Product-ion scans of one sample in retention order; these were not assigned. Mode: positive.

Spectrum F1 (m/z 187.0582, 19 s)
187.0574=100, 163.9693=14, 151.0686=12, 151.0144=15, 142.0868=57, 141.9625=21, 128.0690=52

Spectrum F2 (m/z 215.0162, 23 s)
211.0186=18, 193.0019=100, 192.9491=9, 183.0157=26, 174.9886=21, 170.1161=7, 165.0096=21, 154.0473=7, 146.9965=15, 134.9809=8, 131.0471=7, 128.9882=9, 125.0277=18, 84.9593=12

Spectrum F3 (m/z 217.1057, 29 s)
217.1059=100, 212.0087=6, 211.0080=8, 200.9300=5, 198.9134=6, 195.0084=7, 193.0037=12, 190.0038=10, 170.1217=13, 151.9382=10, 143.0777=9, 134.9380=6, 128.0675=5, 84.9607=7

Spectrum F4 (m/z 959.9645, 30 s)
959.9682=100, 957.9803=12, 922.0019=13, 899.5922=7, 872.9022=7, 840.4164=7, 789.8658=6, 753.3377=4, 752.5500=5, 747.9673=7, 740.2749=7, 724.6772=5, 605.8049=6, 203.0529=7

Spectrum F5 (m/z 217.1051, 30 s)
217.1067=100, 215.1265=7, 195.0247=6, 192.9814=10, 184.0208=7, 183.0244=10, 143.9953=9, 129.0532=7, 128.0731=7, 125.9843=7, 101.0050=8

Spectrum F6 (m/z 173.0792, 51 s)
173.0787=100, 167.0188=5, 165.0047=6, 162.0076=8, 155.9714=9, 150.0186=7, 146.0296=6, 143.9971=35, 139.0024=6, 133.0496=7, 131.9123=5, 125.9864=23, 84.9602=40, 84.0923=11

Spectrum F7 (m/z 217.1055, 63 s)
217.1055=100, 195.0130=5, 188.9727=6, 176.1046=9, 174.9846=9, 160.9981=6, 149.0110=6, 128.0631=5

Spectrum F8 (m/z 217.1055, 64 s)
217.1038=100, 210.9930=7, 192.9862=9, 174.0799=7, 156.0642=8, 149.0130=8, 148.9786=6, 143.9949=20, 140.9963=12, 128.0662=9, 127.1137=8

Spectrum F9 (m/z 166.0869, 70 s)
166.0858=61, 162.0021=3, 148.9922=2, 143.9982=6, 143.9668=3, 130.9657=4, 125.9856=7, 124.9706=2, 124.0865=5, 121.0835=6, 120.0814=100, 103.0564=2, 102.9654=2, 84.9599=12

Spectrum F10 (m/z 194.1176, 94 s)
194.1200=100, 177.1086=5, 177.0094=3, 176.0417=7, 169.9905=4, 165.9971=5, 164.9846=7, 148.9819=7, 136.9524=3, 136.0470=7, 135.0453=20, 130.9690=4, 118.9429=3, 89.0398=4

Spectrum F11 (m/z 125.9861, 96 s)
116.9669=10, 102.9703=20, 84.9595=100

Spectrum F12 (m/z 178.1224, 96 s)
178.1241=100, 174.9807=9, 166.0367=8, 155.9696=9, 151.0075=8, 149.0097=10, 142.9970=11, 137.9622=8, 131.9963=8, 119.0495=21, 101.0022=11, 98.9732=11, 91.0557=7, 78.9967=7

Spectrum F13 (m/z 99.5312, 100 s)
97.0299=15, 96.0114=100, 90.0085=20, 88.0229=17, 87.0046=35, 80.9470=17

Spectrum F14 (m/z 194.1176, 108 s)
194.1190=100, 176.9698=6, 174.0647=7, 171.0757=6, 170.9750=15, 168.9328=7, 157.0437=8, 156.0071=9, 152.9598=7, 148.9751=6, 142.9728=8, 140.0811=6, 135.0428=35, 130.9643=7

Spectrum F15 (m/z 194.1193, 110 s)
194.1194=100, 169.9893=10, 169.9491=8, 167.9494=9, 164.9470=8, 152.9776=4, 152.9487=4, 136.0487=6, 135.0428=24, 133.9307=6, 117.0948=6, 111.9488=8

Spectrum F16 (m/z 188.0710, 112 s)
188.0715=100, 181.9527=14, 175.0645=8, 166.0095=12, 159.9662=11, 159.0101=9, 150.9837=8, 146.0626=38, 144.0818=10, 144.0612=13, 141.9608=16, 118.0616=19, 113.9601=9, 84.9583=8

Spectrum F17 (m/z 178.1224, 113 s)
178.1244=100, 167.0786=6, 155.9801=18, 148.0034=6, 132.0901=7, 119.0471=10, 104.1304=6, 91.0542=6

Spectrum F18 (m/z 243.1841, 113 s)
243.1847=100, 221.9573=3, 215.1539=3, 214.0602=3, 203.9500=3, 203.1069=3, 203.0105=4, 202.1107=6, 193.1400=30, 184.9937=3, 173.1274=3, 145.8149=3, 123.1210=5, 102.0900=6

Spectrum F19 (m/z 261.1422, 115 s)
244.1193=49, 216.1172=21, 209.0860=19, 208.9895=25, 205.0714=40, 195.1213=20, 186.9593=19, 176.1073=20, 134.1087=21, 132.1034=100, 130.0524=19, 87.1022=22, 86.0967=60, 84.0455=32

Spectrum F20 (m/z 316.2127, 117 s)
316.2131=100, 291.9264=1, 242.1245=1, 231.9540=1, 217.1332=1, 216.1238=33, 213.0024=1, 177.0971=2, 177.0660=1, 176.0897=4, 159.0674=8, 149.0616=3, 126.1703=2, 85.0636=2

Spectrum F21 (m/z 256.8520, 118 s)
256.8530=100, 251.0430=13, 239.1435=13, 238.1664=13, 233.0328=23, 202.1036=24, 193.1385=76, 173.1167=12, 143.0972=30, 124.1223=13, 123.1185=31, 111.0263=13, 103.0986=17, 102.0936=33

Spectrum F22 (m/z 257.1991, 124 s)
257.1997=100, 255.0978=11, 252.9673=9, 252.9395=7, 247.0739=8, 197.9170=8, 189.1081=8, 185.0043=9, 175.9615=7, 147.0722=7, 130.1216=7, 123.1155=14, 102.0911=8, 74.9309=7

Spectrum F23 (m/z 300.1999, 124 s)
300.2004=100, 250.1576=5, 245.1523=3, 217.1300=2, 216.1240=13, 202.1065=10, 194.1439=3, 193.1395=35, 165.1064=3, 159.0705=4, 143.0964=4, 128.1056=3, 123.1162=9, 102.0927=12

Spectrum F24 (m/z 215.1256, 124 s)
215.1252=100, 197.1450=4, 196.2169=4, 176.9374=2, 149.9309=5, 133.9307=3, 128.9903=3

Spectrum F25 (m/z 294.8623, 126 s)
276.1370=21, 263.1602=32, 250.1566=100, 232.1617=41, 224.1544=21, 223.8201=62, 216.1190=54, 202.1085=89, 193.1393=76, 159.0665=21, 145.0491=34, 143.0876=54, 123.1161=82, 102.0906=56

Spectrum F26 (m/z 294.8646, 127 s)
294.8617=100, 271.8456=10, 268.9607=10, 262.1712=18, 223.8240=35, 219.9760=14, 202.1075=11, 194.1432=12, 159.0708=20, 124.1246=10, 123.1173=23, 123.0740=12, 102.0912=10, 84.0775=18

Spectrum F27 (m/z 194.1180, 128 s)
194.1187=100, 189.0493=14, 188.9681=23, 182.0616=9, 179.9945=8, 172.9965=8, 164.0630=10, 148.9950=8, 140.9844=9, 136.0485=9, 135.0445=17, 133.0880=9, 132.9606=8, 118.0983=13

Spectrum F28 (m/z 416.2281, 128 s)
416.2276=100, 414.2711=5, 396.0495=6, 358.0028=5, 330.9056=5, 330.7751=8, 318.1968=7, 307.9072=9, 216.1282=8, 214.9155=5, 202.1072=11, 174.0783=6, 166.8633=6, 145.0495=20

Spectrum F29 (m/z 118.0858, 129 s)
118.0880=100, 98.9855=8, 98.0178=11, 90.9030=4, 85.9442=15

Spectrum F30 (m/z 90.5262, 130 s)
88.0232=100, 87.0054=40, 86.0185=11, 79.0158=25, 78.8860=9

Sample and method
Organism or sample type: Mus musculus
Mass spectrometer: Bruker impact HD (Q-TOF)
Time: embryonic day 15.5
Dataset: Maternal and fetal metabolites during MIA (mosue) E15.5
